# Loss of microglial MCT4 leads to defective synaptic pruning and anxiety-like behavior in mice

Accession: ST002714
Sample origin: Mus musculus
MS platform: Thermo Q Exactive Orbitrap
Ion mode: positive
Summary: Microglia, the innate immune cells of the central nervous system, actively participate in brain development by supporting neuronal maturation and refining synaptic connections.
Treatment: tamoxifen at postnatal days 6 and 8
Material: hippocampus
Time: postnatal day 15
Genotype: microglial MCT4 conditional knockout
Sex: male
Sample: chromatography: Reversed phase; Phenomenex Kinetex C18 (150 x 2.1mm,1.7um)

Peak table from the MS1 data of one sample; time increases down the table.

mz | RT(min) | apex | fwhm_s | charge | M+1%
200.973 | 1.53 | 2.3e5 | 54 | - | -
209.946 | 1.53 | 2.2e5 | 11 | - | -
236.907 | 1.53 | 1.7e5 | 15 | - | -
197.001 | 1.53 | 1.4e5 | 15 | - | -
193.974 | 1.53 | 1.3e5 | 6 | - | -
304.893 | 1.53 | 1.1e5 | 15 | - | -
182.977 | 1.53 | 1.1e5 | 19 | - | -
226.951 | 1.53 | 1.0e5 | 12 | - | -
276.897 | 1.53 | 9.6e4 | 14 | - | -
305.900 | 1.53 | 8.1e4 | 25 | - | -
158.973 | 1.53 | 7.1e4 | 25 | - | -
174.999 | 1.53 | 6.7e4 | 9 | - | -
139.048 | 1.53 | 6.5e4 | 21 | - | -
119.037 | 1.53 | 5.5e4 | 13 | - | -
159.962 | 1.53 | 5.3e4 | 32 | - | -
254.949 | 1.53 | 5.2e4 | 29 | - | -
143.011 | 1.53 | 4.8e4 | 14 | - | -
319.114 | 1.53 | 4.8e4 | 3 | - | -
245.945 | 1.53 | 4.1e4 | 4 | - | -
326.920 | 1.53 | 3.8e4 | 12 | - | -
121.101 | 1.53 | 3.6e4 | 15 | - | -
269.921 | 1.53 | 3.3e4 | 5 | - | -
112.956 | 1.53 | 3.1e4 | 3 | - | -
182.992 | 1.53 | 1.1e5 | 11 | - | -
133.975 | 1.53 | 9.3e4 | 3 | - | -
314.850 | 1.53 | 5.7e4 | 23 | - | -
339.861 | 1.53 | 4.7e4 | 38 | - | -
136.076 | 1.53 | 3.9e4 | 8 | - | -
212.001 | 1.53 | 3.4e4 | 5 | - | -
122.097 | 1.53 | 3.2e4 | 9 | - | -
180.472 | 1.54 | 4.1e4 | 4 | - | -
286.855 | 1.54 | 3.1e4 | 2 | - | -
117.982 | 1.54 | 3.0e4 | 2 | - | -
110.016 | 1.55 | 1.7e5 | 9 | - | -
112.510 | 1.55 | 4.5e4 | 7 | - | -
180.160 | 1.55 | 3.9e4 | 10 | - | -
189.980 | 1.55 | 3.4e4 | 4 | - | -
117.970 | 1.55 | 3.0e4 | 7 | - | -
199.169 | 1.55 | 3.0e4 | 10 | - | -
109.065 | 1.55 | 3.0e4 | 2 | - | -
